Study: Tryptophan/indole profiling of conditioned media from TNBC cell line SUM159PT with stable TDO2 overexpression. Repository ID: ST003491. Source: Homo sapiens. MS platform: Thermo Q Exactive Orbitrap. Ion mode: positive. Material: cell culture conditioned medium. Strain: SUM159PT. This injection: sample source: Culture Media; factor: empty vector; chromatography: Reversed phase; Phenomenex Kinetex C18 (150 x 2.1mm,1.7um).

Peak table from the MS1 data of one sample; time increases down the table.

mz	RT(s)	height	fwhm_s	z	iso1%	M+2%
158.954	253	3.8e4	27	-	-	-
103.955	253	3.1e4	3	-	-	-
94.546	253	1.4e5	3	-	-	-
174.034	253	3.0e4	3	-	-	-
134.045	253	2.5e4	3	-	-	-
181.993	254	2.9e4	3	-	-	-
113.968	254	7.8e4	7	-	-	-
158.968	254	4.2e4	5	-	-	-
124.041	254	6.1e4	4	-	-	-
114.961	254	4.2e4	34	-	-	-
124.978	254	3.0e4	3	-	-	-
127.075	255	3.6e4	3	-	-	-
101.011	255	2.9e4	13	-	-	-
108.015	255	2.7e4	2	-	-	-
199.180	255	2.6e4	5	-	-	-
171.138	255	2.4e4	2	-	-	-
129.958	255	2.3e4	1	-	-	-
151.097	255	2.3e4	2	-	-	-
112.520	255	1.4e5	5	-	-	-
115.028	255	3.1e4	7	-	-	-
138.980	255	2.6e4	3	-	-	-
112.076	255	2.3e4	4	-	-	-
113.007	255	6.3e4	23	-	-	-
169.006	255	3.0e4	5	-	-	-
77.999	256	5.0e5	23	-	-	-
72.937	256	1.7e5	25	-	-	-
182.993	256	5.2e4	26	-	-	-
254.949	256	4.5e4	28	-	-	-
89.002	256	3.8e4	3	-	-	-
91.542	256	2.6e4	3	-	-	-
124.042	256	4.2e4	3	-	-	-
78.500	256	2.8e4	3	-	-	-
191.996	256	2.3e4	3	-	-	-
235.169	256	2.2e4	2	-	-	-
110.017	257	1.4e5	5	-	-	-
78.999	257	4.3e4	21	-	-	-
77.001	257	3.4e4	18	-	-	-
190.967	257	2.4e4	6	-	-	-
94.545	257	1.7e5	7	-	-	-
170.985	257	1.6e5	40	-	-	-
105.520	257	9.6e4	40	-	-	-
113.959	257	9.2e4	7	-	-	-
113.968	257	9.1e4	7	-	-	-
287.888	257	7.2e4	16	-	-	-
182.977	257	5.1e4	8	-	-	-
112.988	257	4.2e4	2	-	-	-
91.024	257	3.9e4	20	-	-	-
127.075	257	3.9e4	3	-	-	-
100.932	257	3.8e4	39	-	-	-
295.896	257	3.2e4	7	-	-	-
212.003	257	2.7e4	3	-	-	-
185.989	257	2.6e4	3	-	-	-
185.023	257	2.4e4	4	-	-	-
173.956	257	2.4e4	2	-	-	-
78.500	257	2.3e4	5	-	-	-
185.153	257	2.2e4	3	-	-	-
182.978	258	5.4e4	3	-	-	-
196.993	258	2.5e4	8	-	-	-
133.975	258	7.3e4	30	-	-	-
124.043	258	3.7e4	2	-	-	-
115.968	258	3.0e4	11	-	-	-
138.055	258	2.8e4	5	-	-	-
227.200	258	2.1e4	6	-	-	-
114.971	259	2.0e5	32	-	-	-
154.985	259	1.1e5	6	-	-	-
183.985	259	6.8e4	5	-	-	-
127.075	259	3.7e4	3	-	-	-
103.032	259	3.5e4	11	-	-	-
174.034	259	3.4e4	5	-	-	-
88.968	259	2.6e4	22	-	-	-
187.956	259	2.5e4	5	-	-	-
331.915	259	2.5e4	5	-	-	-
137.096	259	2.4e4	3	-	-	-
133.101	259	2.4e4	12	-	-	-
137.133	259	2.4e4	4	-	-	-
211.169	259	2.3e4	24	-	-	-
122.071	259	2.3e4	8	-	-	-
135.970	259	3.0e4	21	-	-	-
173.078	259	2.5e4	2	-	-	-
129.959	259	2.0e4	3	-	-	-
108.015	259	1.9e4	4	-	-	-
100.014	260	7.7e4	23	-	-	-
127.979	260	2.1e4	5	-	-	-
124.977	260	2.1e4	3	-	-	-
96.515	260	2.7e4	9	-	-	-
160.972	260	2.3e4	4	-	-	-
197.153	260	1.8e4	3	-	-	-
100.510	261	4.7e5	39	-	-	-
90.507	261	1.9e5	10	-	-	-
202.987	261	3.4e4	9	-	-	-
116.082	261	2.5e4	3	-	-	-
477.831	261	2.3e4	4	-	-	-
145.954	261	2.1e4	6	-	-	-
132.048	261	2.1e4	4	-	-	-
127.112	261	2.0e4	3	-	-	-
101.011	261	3.1e4	10	-	-	-
132.065	261	2.4e4	3	-	-	-
195.122	261	2.1e4	4	-	-	-
222.016	261	2.1e4	3	-	-	-
225.015	262	2.8e4	8	-	-	-
